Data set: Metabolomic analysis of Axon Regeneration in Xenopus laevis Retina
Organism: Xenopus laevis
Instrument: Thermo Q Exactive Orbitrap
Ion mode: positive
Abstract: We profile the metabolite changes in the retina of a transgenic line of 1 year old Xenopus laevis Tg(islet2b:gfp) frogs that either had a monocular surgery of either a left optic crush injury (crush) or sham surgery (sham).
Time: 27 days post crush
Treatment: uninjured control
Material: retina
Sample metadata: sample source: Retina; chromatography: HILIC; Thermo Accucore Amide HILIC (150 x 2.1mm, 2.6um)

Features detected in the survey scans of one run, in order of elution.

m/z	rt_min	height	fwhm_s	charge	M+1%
182.1900	0.99	5.2e5	6	-	-
114.1278	0.99	5.1e5	5	-	-
405.0522	0.99	4.9e5	6	-	-
313.1977	0.99	4.8e5	12	-	-
228.2317	0.99	4.7e5	7	-	-
457.3486	0.99	4.6e5	6	-	-
425.2860	0.99	4.5e5	6	-	-
308.2424	0.99	4.4e5	6	-	-
313.0818	0.99	4.1e5	6	-	-
326.2528	0.99	3.9e5	7	-	-
786.4746	0.99	3.8e5	6	-	-
495.0892	0.99	3.6e5	6	-	-
842.5033	0.99	3.6e5	5	-	-
372.2583	0.99	3.3e5	5	-	-
591.4058	0.99	3.3e5	6	-	-
169.1695	0.99	3.3e5	6	-	-
420.3308	0.99	3.2e5	6	-	-
605.4217	0.99	3.2e5	6	-	-
477.3085	0.99	3.0e5	6	-	-
698.5331	0.99	2.8e5	5	-	-
518.3095	0.99	2.6e5	8	-	-
546.3980	0.99	2.4e5	10	-	-
466.3731	0.99	2.2e5	9	-	-
308.2787	1.01	2.4e5	6	-	-
81.0452	1.02	2.5e6	6	-	-
123.0791	1.02	1.8e6	6	-	-
100.1124	1.02	1.5e6	6	-	-
111.0918	1.02	1.3e6	6	-	-
441.3604	1.02	7.9e5	6	-	-
350.3255	1.02	7.5e5	6	-	-
284.3190	1.02	6.6e5	9	-	-
205.0724	1.02	6.6e5	13	-	-
284.2061	1.02	6.1e5	6	-	-
328.0758	1.02	3.7e5	6	-	-
472.3616	1.02	3.5e5	6	-	-
263.1206	1.02	3.5e5	6	-	-
510.3987	1.02	3.4e5	7	-	-
540.4090	1.02	3.3e5	6	-	-
743.4515	1.02	3.0e5	7	-	-
485.1704	1.02	2.9e5	6	-	-
464.3569	1.02	2.8e5	6	-	-
471.0722	1.02	2.8e5	5	-	-
482.3676	1.02	2.8e5	7	-	-
577.3903	1.02	2.6e5	7	-	-
526.3937	1.02	2.4e5	6	-	-
393.2083	1.09	2.5e6	4	1	6
118.1227	1.09	2.5e6	4	-	-
680.4785	1.09	2.4e6	4	1	47
572.4352	1.09	2.4e6	4	1	39
348.3251	1.09	2.4e6	4	-	-
268.2111	1.09	2.3e6	4	-	-
493.3123	1.09	2.3e6	4	1	30
409.1823	1.09	2.3e6	4	-	-
182.0545	1.09	2.3e6	4	-	-
212.1487	1.09	2.3e6	4	-	-
221.0738	1.09	2.3e6	4	-	-
630.4771	1.09	2.3e6	4	1	26
312.2888	1.09	2.3e6	4	-	-
503.3333	1.09	2.3e6	4	-	-
503.3541	1.09	2.2e6	4	1	26
444.3302	1.09	2.2e6	4	1	22
631.2994	1.09	2.2e6	4	-	-
698.4223	1.09	2.2e6	4	1	36
597.3385	1.09	2.2e6	5	-	-
204.0587	1.09	2.2e6	5	-	-
385.2914	1.09	2.2e6	4	-	-
453.1662	1.09	2.1e6	4	-	-
478.2918	1.09	2.1e6	4	1	30
708.5094	1.09	2.1e6	4	1	36
206.0760	1.09	2.1e6	4	-	-
206.0784	1.09	2.0e6	4	-	-
277.1042	1.09	2.0e6	4	-	-
658.5082	1.09	2.0e6	4	1	33
449.2862	1.09	2.0e6	4	-	-
195.1223	1.09	2.0e6	4	-	-
517.3699	1.09	2.0e6	4	-	-
547.3592	1.09	2.0e6	4	-	-
531.3854	1.09	2.0e6	4	-	-
519.3281	1.09	2.0e6	4	-	-
251.1847	1.09	1.9e6	4	-	-
357.2602	1.09	1.9e6	5	-	-
553.3123	1.09	1.9e6	4	1	26
119.1179	1.09	1.9e6	5	-	-
809.4821	1.09	1.8e6	4	1	53
563.3541	1.09	1.8e6	4	-	-
100.1123	1.09	1.8e6	4	-	-
527.2734	1.09	1.8e6	4	1	31
414.2141	1.09	1.8e6	7	-	-
366.2911	1.09	1.8e6	4	-	-
537.3386	1.09	1.8e6	4	-	-
520.3314	1.09	1.8e6	4	1	9
641.3645	1.09	1.7e6	4	-	-
587.2732	1.09	1.7e6	4	-	-
437.1925	1.09	1.7e6	4	-	-
429.3715	1.09	1.7e6	4	-	-
644.4925	1.09	1.7e6	4	1	36
313.3204	1.09	1.7e6	4	-	-
489.3384	1.09	1.6e6	4	-	-
111.0918	1.09	1.6e6	4	-	-
132.0030	1.09	1.6e6	4	-	-
526.3573	1.09	1.6e6	4	-	-
616.4615	1.09	1.6e6	4	-	-
659.5817	1.09	1.6e6	4	1	42
533.3437	1.09	1.6e6	5	-	-
708.4874	1.09	1.5e6	4	1	59
675.3256	1.09	1.5e6	5	1	49
242.2836	1.09	1.5e6	4	-	-
453.2084	1.09	1.5e6	4	-	-
434.3114	1.09	1.5e6	4	-	-
577.3701	1.09	1.5e6	5	-	-
547.3804	1.09	1.5e6	4	-	-
461.2861	1.09	1.5e6	5	-	-
271.2737	1.09	1.4e6	4	-	-
702.5346	1.09	1.4e6	4	1	15
245.1101	1.09	1.4e6	4	-	-
489.3176	1.09	1.4e6	12	-	-
459.3071	1.09	1.4e6	4	-	-
417.2601	1.09	1.4e6	6	-	-
330.3146	1.09	1.4e6	8	-	-
509.2865	1.09	1.4e6	7	-	-
342.1009	1.09	1.4e6	4	-	-
475.3021	1.09	1.4e6	4	-	-
87.0921	1.09	1.4e6	4	-	-
299.3049	1.09	1.4e6	4	-	-
437.2347	1.09	1.4e6	4	-	-
371.0913	1.09	1.4e6	4	-	-
116.1071	1.09	1.4e6	4	-	-
505.3124	1.09	1.4e6	4	-	-
431.2759	1.09	1.4e6	5	-	-
285.3273	1.09	1.4e6	5	-	-
449.3474	1.09	1.3e6	4	1	38
540.3729	1.09	1.3e6	4	-	-
452.3935	1.09	1.3e6	4	-	-
685.3911	1.09	1.3e6	4	-	-
561.3960	1.09	1.3e6	4	-	-
496.4195	1.09	1.3e6	4	-	-
571.2993	1.09	1.3e6	4	-	-
208.1176	1.09	1.3e6	5	-	-
239.1482	1.09	1.3e6	5	-	-
564.3577	1.09	1.3e6	4	-	-
91.0544	1.09	1.3e6	4	-	-
121.9744	1.09	1.3e6	6	-	-
285.2894	1.09	1.3e6	4	-	-
543.2471	1.09	1.3e6	4	-	-
350.3255	1.09	1.3e6	5	-	-
575.4114	1.09	1.3e6	4	-	-
479.3580	1.09	1.3e6	4	-	-
497.2346	1.09	1.3e6	5	-	-
466.4091	1.09	1.3e6	4	-	-
742.4485	1.09	1.2e6	4	-	-
591.3857	1.09	1.2e6	4	-	-
549.3384	1.09	1.2e6	5	-	-
581.3645	1.09	1.2e6	4	-	-
209.0738	1.09	1.2e6	4	-	-
367.1036	1.09	1.2e6	4	-	-
249.1050	1.09	1.2e6	4	-	-
272.2940	1.09	1.2e6	4	-	-
408.3673	1.09	1.2e6	4	-	-
422.3829	1.09	1.2e6	4	-	-
155.1442	1.09	1.2e6	5	-	-
258.2785	1.09	1.2e6	4	-	-
376.2583	1.09	1.2e6	5	-	-
328.2321	1.09	1.2e6	4	-	-
254.2835	1.09	1.1e6	5	-	-
540.4456	1.09	1.1e6	4	-	-
458.1438	1.09	1.1e6	4	-	-
444.3073	1.09	1.1e6	4	-	-
302.2835	1.09	1.1e6	7	-	-
368.4240	1.09	1.1e6	4	-	-
338.2599	1.09	1.1e6	4	-	-
127.1229	1.09	1.1e6	5	-	-
374.3407	1.09	1.1e6	5	-	-
277.0821	1.09	1.1e6	4	-	-
196.2055	1.09	1.1e6	4	-	-
387.0862	1.09	1.1e6	4	-	-
312.3616	1.09	1.1e6	5	-	-
165.0477	1.09	1.1e6	4	-	-
342.3358	1.09	1.1e6	5	-	-
411.1610	1.09	1.1e6	4	-	-
625.3909	1.09	1.1e6	4	-	-
339.1517	1.09	1.1e6	4	-	-
129.1386	1.09	1.1e6	6	-	-
603.3212	1.09	1.0e6	4	-	-
607.3806	1.09	1.0e6	5	-	-
182.1900	1.09	1.0e6	4	-	-
270.3147	1.09	1.0e6	4	-	-
400.3046	1.09	1.0e6	4	-	-
621.3963	1.09	9.9e5	5	-	-
473.2635	1.09	9.9e5	4	-	-
752.5131	1.09	9.8e5	4	-	-
231.1268	1.09	9.8e5	4	-	-
786.4748	1.09	9.8e5	4	1	11
228.2317	1.09	9.7e5	4	-	-
203.1750	1.09	9.6e5	6	-	-
233.0780	1.09	9.5e5	12	-	-
240.1799	1.09	9.5e5	4	-	-
405.2600	1.09	9.3e5	8	-	-
296.2424	1.09	9.3e5	5	-	-
283.1255	1.09	9.2e5	4	-	-
213.1381	1.09	9.2e5	5	-	-
81.9883	1.09	9.2e5	10	-	-
242.2472	1.09	9.2e5	7	-	-
688.5192	1.09	9.1e5	4	-	-
158.1536	1.09	9.1e5	4	-	-
452.3206	1.09	9.1e5	5	-	-
434.2654	1.09	9.0e5	4	-	-
352.1815	1.09	9.0e5	4	-	-
533.3646	1.09	8.9e5	4	-	-
269.1100	1.09	8.8e5	4	-	-
580.3304	1.09	8.7e5	4	-	-
608.3837	1.09	8.7e5	4	-	-
461.3472	1.09	8.6e5	5	-	-
477.3423	1.09	8.6e5	5	-	-
439.2210	1.09	8.6e5	6	-	-
387.2496	1.09	8.5e5	7	-	-
615.3256	1.09	8.5e5	4	-	-
415.2811	1.09	8.4e5	8	-	-
90.9770	1.09	8.4e5	12	-	-
214.2160	1.09	8.4e5	14	-	-
481.2606	1.09	8.4e5	4	-	-
674.5033	1.09	8.3e5	4	1	15
355.2809	1.09	8.2e5	5	-	-
144.1381	1.09	8.1e5	12	-	-
130.1589	1.09	8.1e5	4	-	-
405.0523	1.09	8.1e5	4	-	-
659.3518	1.09	8.0e5	6	-	-
148.9932	1.09	8.0e5	7	-	-
420.3309	1.09	7.9e5	4	-	-
308.2425	1.09	7.9e5	4	-	-
277.0773	1.09	7.9e5	6	-	-
69.0453	1.09	7.9e5	10	-	-
114.1278	1.09	7.8e5	5	-	-
465.2603	1.09	7.8e5	5	-	-
372.2583	1.09	7.7e5	3	-	-
510.4350	1.09	7.7e5	4	-	-
591.4063	1.09	7.6e5	4	-	-
679.4382	1.09	7.6e5	5	-	-
71.0820	1.09	7.6e5	4	-	-
499.2210	1.09	7.5e5	12	-	-
336.3100	1.09	7.5e5	8	-	-
660.4876	1.09	7.5e5	3	-	-
326.2529	1.09	7.5e5	5	-	-
122.0964	1.09	7.4e5	12	-	-
281.1099	1.09	7.4e5	13	-	-
554.4613	1.09	7.4e5	5	-	-
496.3831	1.09	7.3e5	7	-	-
593.3648	1.09	7.3e5	4	-	-
842.5030	1.09	7.2e5	4	-	-
322.2945	1.09	7.2e5	14	-	-
721.5051	1.09	7.1e5	4	-	-
577.3906	1.09	7.0e5	4	-	-
619.4373	1.09	6.9e5	4	-	-
341.2654	1.09	6.7e5	12	-	-
155.1540	1.09	6.5e5	10	-	-
584.4718	1.09	6.4e5	4	-	-
729.4172	1.09	6.4e5	12	-	-
141.1020	1.09	6.4e5	16	-	-
718.5293	1.09	6.3e5	4	-	-
415.2103	1.09	6.2e5	10	-	-
289.1404	1.09	6.2e5	13	-	-
401.2654	1.09	6.2e5	6	-	-
722.5038	1.09	6.1e5	4	-	-
121.0162	1.09	6.1e5	8	-	-
386.2738	1.09	6.0e5	3	-	-
795.5207	1.09	5.8e5	4	-	-
554.4251	1.09	5.8e5	3	-	-
240.9665	1.09	5.6e5	16	-	-
352.2319	1.09	5.6e5	12	-	-
704.5138	1.09	5.5e5	3	-	-
524.4146	1.09	5.4e5	4	-	-
313.0819	1.09	5.4e5	8	-	-
628.4981	1.09	5.2e5	4	-	-
732.5450	1.09	5.2e5	4	-	-
568.4404	1.09	5.2e5	4	-	-
746.5612	1.09	5.2e5	4	-	-
547.2782	1.09	5.1e5	4	-	-
462.3493	1.09	5.1e5	4	-	-
703.3775	1.09	5.1e5	5	-	-
946.7754	1.09	5.0e5	4	-	-
472.2894	1.09	4.9e5	5	-	-
334.2864	1.09	4.9e5	8	-	-
485.2442	1.09	4.9e5	13	-	-
472.3619	1.09	4.8e5	7	-	-
540.4091	1.09	4.8e5	3	-	-
480.3879	1.09	4.8e5	4	-	-
790.5864	1.11	2.4e5	9	-	-
762.5549	1.11	1.5e5	7	-	-
796.5393	1.11	1.4e5	9	-	-
125.1073	1.16	2.1e6	4	-	-
273.1666	1.16	2.1e6	4	-	-
337.1455	1.16	1.9e6	4	1	19
398.2405	1.16	1.8e6	4	-	-
212.1488	1.16	1.8e6	5	-	-
443.3333	1.16	1.8e6	4	-	-
228.2681	1.16	1.7e6	4	-	-
195.1224	1.16	1.6e6	4	-	-
139.1228	1.16	1.6e6	4	-	-
118.0863	1.16	1.6e6	4	-	-
141.1384	1.16	1.6e6	4	-	-
349.1824	1.16	1.5e6	4	-	-
146.9801	1.16	1.5e6	5	-	-
277.1134	1.16	1.5e6	4	-	-
324.1504	1.16	1.4e6	5	-	-
318.2785	1.16	1.4e6	4	-	-
132.1018	1.16	1.3e6	4	-	-
399.2497	1.16	1.3e6	4	-	-
296.2941	1.16	1.2e6	4	-	-
314.3045	1.16	1.2e6	4	-	-
153.1384	1.16	1.2e6	4	-	-
270.2785	1.16	1.1e6	4	-	-
118.1227	1.16	1.1e6	4	-	-
312.2889	1.16	1.1e6	4	-	-
365.1564	1.16	1.0e6	5	-	-
320.2886	1.16	1.0e6	4	-	-
399.3072	1.16	1.0e6	4	-	-
277.1043	1.16	9.8e5	4	-	-
208.1176	1.16	9.2e5	4	-	-
328.2321	1.16	9.2e5	5	-	-
321.1302	1.16	9.1e5	4	-	-
453.1663	1.16	8.9e5	4	-	-
348.3252	1.16	8.8e5	4	-	-
221.0739	1.16	8.7e5	4	-	-
251.1848	1.16	8.5e5	4	-	-
111.0918	1.16	7.9e5	4	-	-
233.0781	1.16	7.5e5	4	-	-
449.2863	1.16	7.3e5	5	-	-
409.1824	1.16	7.2e5	4	-	-
242.2837	1.16	7.2e5	4	-	-
331.2083	1.16	7.1e5	4	-	-
116.1071	1.16	7.0e5	5	-	-
231.1268	1.16	7.0e5	7	-	-
453.2086	1.16	6.9e5	4	-	-
206.0785	1.16	6.9e5	5	-	-
631.2996	1.16	6.7e5	6	-	-
342.1011	1.16	6.6e5	5	-	-
385.2915	1.16	6.6e5	5	-	-
240.1800	1.16	6.5e5	5	-	-
209.0739	1.16	6.4e5	4	-	-
215.1250	1.16	6.4e5	5	-	-
641.3648	1.16	6.4e5	5	-	-
245.1102	1.16	6.3e5	4	-	-
352.1816	1.16	6.1e5	5	-	-
239.1484	1.16	6.1e5	5	-	-
437.1925	1.16	6.0e5	7	-	-
285.2895	1.16	6.0e5	5	-	-
173.0781	1.16	6.0e5	9	-	-
271.2738	1.16	5.9e5	4	-	-
119.1179	1.16	5.9e5	7	-	-
100.1124	1.16	5.9e5	5	-	-
367.1037	1.16	5.7e5	4	-	-
509.2865	1.16	5.7e5	6	-	-
300.1240	1.16	5.6e5	4	-	-
563.3545	1.16	5.5e5	6	-	-
547.3595	1.16	5.5e5	5	-	-
206.0761	1.16	5.5e5	5	-	-
158.1537	1.16	5.4e5	4	-	-
338.2600	1.16	5.3e5	5	-	-
473.2636	1.16	5.3e5	5	-	-
347.3129	1.16	5.2e5	4	-	-
127.1229	1.16	5.2e5	5	-	-
302.2836	1.16	5.2e5	4	-	-
675.3259	1.16	5.1e5	4	-	-
308.2424	1.16	5.0e5	4	-	-
591.3855	1.16	4.7e5	5	-	-
685.3905	1.16	4.7e5	5	-	-
459.3071	1.16	4.7e5	5	-	-
249.1050	1.16	4.7e5	5	-	-
277.0823	1.16	4.3e5	5	-	-
228.2318	1.16	4.2e5	4	-	-
313.1977	1.16	4.1e5	5	-	-
91.0545	1.16	4.0e5	4	-	-
433.2404	1.16	3.9e5	5	-	-
615.3258	1.16	3.9e5	5	-	-
130.1589	1.16	3.7e5	4	-	-
434.2657	1.16	3.5e5	5	-	-
195.1488	1.16	3.3e5	5	-	-
327.3806	1.16	3.3e5	5	-	-
314.2164	1.16	3.2e5	4	-	-
593.3650	1.16	2.8e5	6	-	-
391.1925	1.16	2.6e5	7	-	-
482.3677	1.16	2.4e5	6	-	-
504.3367	1.16	2.4e5	6	-	-
617.4650	1.16	2.4e5	8	-	-
243.1551	1.16	2.3e5	7	-	-
342.2478	1.16	2.3e5	6	-	-
358.2214	1.16	2.2e5	9	-	-
479.0941	1.16	2.0e5	7	-	-
495.0892	1.16	2.0e5	6	-	-
308.2789	1.16	2.0e5	7	-	-
230.2474	1.16	2.0e5	3	-	-
280.1902	1.16	1.9e5	6	-	-
460.2536	1.20	1.4e5	8	-	-
358.2424	1.20	1.4e5	3	-	-
340.2569	1.20	1.4e5	6	-	-
261.1302	1.30	2.3e6	7	1	12
393.2848	1.30	2.2e6	7	1	24
220.0898	1.30	2.2e6	4	-	-
360.3614	1.30	2.2e6	7	-	-
430.2424	1.30	2.1e6	4	-	-
282.3148	1.30	2.1e6	7	1	22
